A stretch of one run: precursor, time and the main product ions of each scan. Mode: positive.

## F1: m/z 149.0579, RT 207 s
strong (>30%): 105.0339 125.9589 149.0599
medium (5-30%): 90.0721

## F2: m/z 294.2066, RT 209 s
strong (>30%): 84.9639 121.0620 122.0935 145.0619 165.1246 167.1334 177.1295 201.0758 203.1417 211.1353 215.1462 236.0232 239.2194 241.1604 261.1268 270.9119 277.0750 277.1578 278.1615
medium (5-30%): 105.0693 121.0370 121.0983 131.0448 163.1025 181.0374 197.1235 234.0727 259.1517

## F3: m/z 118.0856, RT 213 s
strong (>30%): 118.0869
medium (5-30%): 91.1850

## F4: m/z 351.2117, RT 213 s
strong (>30%): 349.1667 349.2018 351.2133
medium (5-30%): 105.0714 149.8561 164.1503 169.1002 182.0876 183.1003 187.1439 203.1106 210.1054 227.1297 231.1440 235.0977 236.0875 237.1057 273.1152 278.2047 281.1269 291.1678 293.1386 297.1001 299.0117 331.2056 333.2093 336.2608 349.2781

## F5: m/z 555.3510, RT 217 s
strong (>30%): 131.0676 133.0574 133.0872 140.0610 233.0367 259.0910 265.1708 277.2075 279.1571 293.1215 309.1953 321.1779 335.2226 347.0894 355.1129 357.1349 363.0385 371.2240 372.1208 402.1072 407.2059 430.2649 519.3121 535.7720 546.8724 547.3327 553.1074 553.3174

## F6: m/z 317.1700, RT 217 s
strong (>30%): 80.9661 89.0618 93.0797 106.0354 107.0483 115.0738 134.0729 149.0560 161.0955 165.0429 170.0683 189.1644 193.1359 197.0594 206.0877 216.1008 225.0910 227.1266 229.8371 232.0878 237.1057 245.1188 265.1708 275.0569 277.0916 299.1835 300.1884 304.0862

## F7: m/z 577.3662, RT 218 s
strong (>30%): 133.0827 178.0541 181.0482 209.0838 209.1671 267.0842 267.1556 288.0789 291.1033 292.0810 306.2184 318.1993 339.1285 352.0403 362.7205 374.1446 374.1907 378.2858 416.1157 421.2368 444.1520 491.0847 515.1889 516.1956 542.0112 568.8580 569.3608 569.8464

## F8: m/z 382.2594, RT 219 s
strong (>30%): 290.2088 382.2594
medium (5-30%): 129.0498 140.0680 155.1066 169.0406 181.1417 183.0679 183.1190 209.1497 210.1150 220.1671 231.1015 239.0749 253.0974 253.1480 262.2169 263.2126 290.2389 291.2151 301.2639 308.2295 313.0745 347.1671 363.0952 365.2386 380.1749 380.2094

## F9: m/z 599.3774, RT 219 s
strong (>30%): 89.0618 121.0654 133.0851 146.0909 157.0786 181.0695 199.1270 223.1208 230.1475 250.0955 274.1641 281.1734 293.1316 294.0888 333.1728 384.2244 423.7823 442.2935 466.7070 525.1678 546.8396 552.6332 553.6525 574.2394 581.2922 582.8475 596.3423 597.3579

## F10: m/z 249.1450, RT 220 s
strong (>30%): 107.0490 215.1024 220.9790 231.1226 249.1486
medium (5-30%): 231.1649

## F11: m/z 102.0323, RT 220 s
strong (>30%): 80.0154 88.0258 97.0270
medium (5-30%): 90.9307

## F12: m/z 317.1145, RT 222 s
strong (>30%): 107.0475 115.0397 185.0482 281.1744 317.1158
medium (5-30%): 125.0992 133.0506 149.0323 149.0603 155.1389 158.9930 159.9973 165.0889 174.1053 216.9931 219.0174 220.0156 222.1569 223.1476 249.0185 267.0810 278.0157 281.2603 283.1482 284.1683 299.1905 309.0382 315.2417

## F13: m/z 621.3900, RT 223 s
strong (>30%): 137.0588 180.0892 205.0901 221.1447 238.1599 265.0025 265.1611 271.0952 290.1070 291.0796 340.1470 349.1964 355.0793 365.1971 397.1201 451.2607 473.7728 517.6646 536.1955 561.8925 604.3699 611.0347 612.8574 614.3858 617.9140 618.2564 619.2633 621.3889

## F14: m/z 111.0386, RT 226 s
strong (>30%): 79.0156 87.0100 88.0255 92.0831 99.0081 111.0408
medium (5-30%): 91.0217 97.0216

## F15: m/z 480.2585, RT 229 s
strong (>30%): 85.0263 107.0467 133.0855 149.0590 177.1069 243.1559 283.1710 474.3271
medium (5-30%): 102.0652 115.0696 124.0858 142.0893 163.0595 167.0308 180.0813 220.1290 252.1593 255.0851 263.1097 272.8264 287.1857 318.2066 359.2007 374.2294 417.2197 461.3120 463.1199 478.2361

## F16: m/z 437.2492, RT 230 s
strong (>30%): 97.0629 135.0415 145.1076 173.0603 181.0403 183.0977 184.0754 227.1778 236.1334 271.0234 295.1127 309.0638 316.0789 317.1862 337.1985 338.2397 339.1470 353.9304 358.2330 371.1401 379.2068 381.9914 403.2405 417.2643 422.2209 435.2395 435.2712
medium (5-30%): 214.8840

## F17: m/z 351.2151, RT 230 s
strong (>30%): 349.1934 351.2124
medium (5-30%): 139.0817 153.0882 159.0683 171.1227 179.1036 187.1113 207.1337 221.1389 225.0196 237.0079 237.1181 251.1627 265.1321 276.1495 315.1536 315.2171 317.2463 327.0439 329.1973 333.1714 333.2167 333.3038 335.1894 335.2447 346.2458 348.1015

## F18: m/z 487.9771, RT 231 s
strong (>30%): 102.0632 133.0836 135.1155 140.0681 145.9205 155.0993 164.0612 176.1072 177.1122 181.1232 188.0997 194.0488 199.1239 207.1051 210.1891 213.1246 219.0567 221.1352 265.1742 272.8198 347.2083 353.2089 385.1294 400.3038 416.2944 426.1310 429.2431 486.3080

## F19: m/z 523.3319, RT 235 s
strong (>30%): 80.0564 102.0672 111.0724 124.0741 133.0839 137.0588 146.1031 155.1018 157.0888 177.1085 193.0615 199.1244 221.1410 228.0235 253.1325 265.0997 267.1623 276.1495 325.1054 325.1628 329.1324 365.0985 373.1227 431.9492 451.9791 505.3344 507.4911 521.3082

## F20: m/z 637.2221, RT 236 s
strong (>30%): 217.0781 231.1320 266.1300 307.1621 385.1750 403.0728 403.2125 414.1798 428.7038 455.2350 608.2029 635.2139 637.2231
medium (5-30%): 150.0948 155.0647 157.0988 181.0510 193.0477 206.0907 233.0733 244.0278 262.1882 415.1270 440.1358 519.2944 556.1866 635.2909 635.3688

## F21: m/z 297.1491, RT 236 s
strong (>30%): 109.0702 121.1006 127.0748 154.0613 195.1276 197.0607 237.0875 245.1533 278.1868 279.1451 297.1526
medium (5-30%): 145.0645 199.0767 200.0765 201.0901 209.1165 219.0832 222.0652 225.0882 226.0735 251.1005 252.1403 255.2624 256.1907 259.1104 264.9800 280.1413 295.1844

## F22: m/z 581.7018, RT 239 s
strong (>30%): 102.0772 133.0852 161.0602 161.0905 177.1167 221.1329 230.1357 233.0824 239.1612 243.1511 261.0885 263.0903 287.1721 293.1795 300.1920 318.0647 335.2082 347.0452 425.2491 427.7657 455.0864 474.2923 507.5021 535.6526 554.0226 576.7054 579.3051 579.4203

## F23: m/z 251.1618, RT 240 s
strong (>30%): 114.8394 161.1006 169.0822 184.9774 199.0683 251.1587
medium (5-30%): 121.0874 207.1537
weak (<5%): 218.8949

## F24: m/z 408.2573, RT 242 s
strong (>30%): 77.9941 110.1128 125.0951 147.1140 158.0870 169.1338 170.9614 171.0966 175.9357 178.0489 199.1328 203.1333 210.0738 213.1071 245.1474 246.1378 282.0844 297.1687 312.0345 322.2085 333.1368 341.1524 347.2304 355.2135 373.2211 374.2222 381.0710 406.2223

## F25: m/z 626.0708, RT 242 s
strong (>30%): 115.0717 124.0763 155.0988 177.1190 181.0735 191.0705 209.0784 221.1382 234.1823 263.2838 314.1169 314.8854 323.1834 389.2444 417.1546 427.2355 472.7955
medium (5-30%): 89.0544 135.0877 148.0486 163.0366 271.1280 335.2119 353.0967 371.2204 381.1875 404.1351 537.8679

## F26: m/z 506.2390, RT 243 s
strong (>30%): 89.0637 124.0817 133.0826 133.1033 137.0565 155.0993 161.0577 165.0940 177.1058 221.0827 235.1812 265.1094 273.1876 276.1560 309.1459 310.1459 317.0833 349.1259 446.2410 484.8666 498.5848
medium (5-30%): 187.0243 200.1467 223.1031 251.1248 252.0704 265.1741 281.1570

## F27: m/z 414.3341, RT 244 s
strong (>30%): 414.3375
medium (5-30%): 111.0472 121.1005 133.0965 143.1077 155.1017 167.0641 169.0950 170.1073 179.1061 202.1598 209.0895 233.0914 254.2031 263.1934 271.1247 295.1126 321.0818 324.1776 335.2033 356.2602 379.2314 381.2417 386.0661 395.2880 397.1993 403.0926 412.2055

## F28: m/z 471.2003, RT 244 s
strong (>30%): 85.0281 119.0810 124.0807 133.0852 163.0747 165.0506 172.1018 173.1204 181.0883 205.0873 206.1078 217.1337 227.1297 240.1798 243.1372 246.1471 256.1046 308.2220 309.1500 310.1375 327.1876 359.2457 362.0999 363.2660 381.1292 469.2145 469.3351 471.2030

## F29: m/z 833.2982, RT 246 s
strong (>30%): 137.0658 150.0679 160.0551 207.0684 215.0676 297.1069 318.0079 330.1753 340.1324 351.1233 377.2349 388.1394 398.1309 413.1526 434.0421 443.2183 478.7793 500.0684 512.1747 516.1099 527.1472 558.1853 567.2110 597.1732 620.2040 643.2269 831.2784 833.2889

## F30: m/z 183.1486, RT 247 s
strong (>30%): 95.0890 156.1347 156.1658 156.9991 159.9635 164.0816
medium (5-30%): 141.9567 165.0431

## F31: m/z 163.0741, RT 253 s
strong (>30%): 105.0350 163.0732
medium (5-30%): 106.0313 118.9986 125.9819 127.0702 131.0449 131.0608 159.2087

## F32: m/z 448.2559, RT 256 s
strong (>30%): 89.0620 155.0705 171.0994 189.1101 227.1295 233.1555 235.1389 261.1113 263.1196 291.1581 293.2071 305.1380 309.1655 325.1631 375.2419 389.2556 393.2715 411.2321 412.2850 413.2156 414.2288 414.7711 428.2392 431.1815 431.2600 432.2454 433.2076 446.2500

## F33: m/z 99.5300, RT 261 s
strong (>30%): 78.9980 79.0148 87.0008 88.0294 97.0295

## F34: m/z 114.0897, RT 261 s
strong (>30%): 114.0901
medium (5-30%): 96.0100

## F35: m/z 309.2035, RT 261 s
strong (>30%): 147.1188 160.0853 163.1128 163.1458 165.0557 169.0563 179.1381 185.0882 211.1441 215.1376 221.0649 223.1714 227.1387 229.1866 233.1521 236.1333 239.0320 243.0938 249.2005 259.0879 268.0760 274.1808 275.2021 280.9003 289.1902 291.1950 307.1480 309.2049

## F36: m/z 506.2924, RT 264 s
strong (>30%): 97.0981 124.0763 139.0512 151.0803 167.0693 171.1070 175.0299 182.0930 188.0861 202.0129 221.1359 227.1264 228.1256 245.1369 249.2320 265.2001 268.1543 283.1673 288.2479 298.1668 313.2144 435.2567 453.2309 454.3108 455.3240 470.2530 473.2625 504.2917

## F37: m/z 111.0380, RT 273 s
strong (>30%): 74.9743 88.0226 91.0282 96.0061 97.0284 100.0327
medium (5-30%): 82.0231 87.0008 89.0037 97.0863 99.0119 99.0412 99.1124 100.8976 101.0314

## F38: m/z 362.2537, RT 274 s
strong (>30%): 107.0861 133.0965 135.0807 139.1098 149.1245 159.1109 163.0798 164.0841 167.0667 205.1300 213.1071 226.1092 235.0989 250.1743 289.1665 297.1858 303.1856 307.1941 310.0010 322.1406 323.0858 327.2080 328.2096 329.2079 342.2143 345.2328 346.2124 347.2451

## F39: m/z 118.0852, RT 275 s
strong (>30%): 118.0850
medium (5-30%): 106.5170

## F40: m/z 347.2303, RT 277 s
strong (>30%): 121.1005 157.1215 173.1161 283.1871 287.1976 293.2079 315.1816
medium (5-30%): 99.0777 108.0861 109.0971 151.1071 155.1066 203.1219 205.0360 211.1353 246.1844 254.1517 270.1958 277.2124 284.8421 289.0075 289.1698 295.2374 311.2136 314.1977 327.2090 329.2331 345.3103

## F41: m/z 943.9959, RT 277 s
strong (>30%): 219.1772 247.0798 309.1335 347.2339 370.2365 371.1397 403.1364 415.1534 463.2479 503.3008 531.2995 546.1705 568.1155 792.5014 831.2828 833.2499 851.4761 880.4029 943.9894
medium (5-30%): 173.0549 417.1584 417.2599 549.3390 679.0967 688.2450 875.1610 882.7698 941.9866

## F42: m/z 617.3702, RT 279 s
strong (>30%): 87.0434 102.0662 124.0808 133.0812 134.0108 146.0957 166.0879 168.1059 177.1111 197.0761 199.1214 221.1337 254.1169 270.8334 283.1760 289.2408 293.1453 303.1509 337.0887 350.2149 381.2261 446.2660 449.2063 494.0760 551.3864 563.9723 593.1235 617.3689

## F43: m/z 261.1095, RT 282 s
strong (>30%): 119.0854 213.1565 225.1507 243.1806 245.1158 261.1082
medium (5-30%): 149.0929 198.1381 209.1125 224.1674 225.1119 227.1597 238.9982 254.0378

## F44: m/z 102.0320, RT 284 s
strong (>30%): 79.0170 88.0212 97.0277

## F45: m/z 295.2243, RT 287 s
strong (>30%): 99.1143 171.1393 258.9949
medium (5-30%): 97.0628 123.0795 124.0784 147.0777 149.1341 159.0857 161.0500 172.1408 189.1124 221.0500 221.1446 222.9931 236.9036 241.0708 252.0611 259.1677 273.0954 276.2054 277.2168 278.8349
weak (<5%): 96.9805 224.9925

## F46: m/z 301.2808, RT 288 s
strong (>30%): 240.2321 301.2825
medium (5-30%): 100.0547 119.0137 133.0826 177.1057 183.1755 189.1207 205.1584 240.2690 241.0122 241.2360 242.0503 242.2387 242.2668 245.1530 250.1773 254.8970 266.2401 267.1946 267.2498 269.1576 285.1677 299.2970
weak (<5%): 123.1656 240.9413

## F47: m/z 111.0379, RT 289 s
strong (>30%): 78.9096 79.0166 82.9928 88.0255 97.0303 99.0132 99.8678 100.0328 103.0354 111.0346
medium (5-30%): 102.9729

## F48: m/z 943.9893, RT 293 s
strong (>30%): 835.6613 943.9937
medium (5-30%): 159.0982 161.0676 253.1416 276.1062 338.1112 363.0762 363.1557 416.8862 424.1424 428.2587 472.2245 476.2072 540.0040 575.3115 592.2278 604.8533 607.1631 607.2268 634.9393 669.0063 696.2313 711.3035 776.4321 837.6680 879.2526 940.6014

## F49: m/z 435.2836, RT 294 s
strong (>30%): 87.0508 121.0304 134.1050 174.1208 220.9317 225.1654 255.2112 261.1171 267.1619 295.1089 303.9300 323.0865 341.1998 351.1789 366.2802 366.9464 374.2943 375.1216 375.1601 375.2949 377.2577 399.2379 401.2703 403.1840 415.2763 420.0582 433.2055 433.2769

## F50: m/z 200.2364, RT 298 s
strong (>30%): 200.2347
medium (5-30%): 103.0193 173.1203 176.9787 177.9798

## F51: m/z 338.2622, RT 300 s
strong (>30%): 83.0453 133.0965 140.0634 171.1321 196.2009 203.1588 235.1355 284.2420 293.1726 295.1673 338.2598
medium (5-30%): 149.0954 181.0857 189.1289 193.1222 203.0597 206.0878 225.1477 229.1746 241.2099 281.1103 283.9974 292.8732 292.9855 319.2286 319.2961 324.1633 335.1900

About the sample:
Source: Homo sapiens
Acquired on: maXis
This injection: material: skin swab, Arm; method: C18 positive ESI, maXis Q-TOF; clinical group: healthy; time: week 8; treatment: personal products resumed
Study: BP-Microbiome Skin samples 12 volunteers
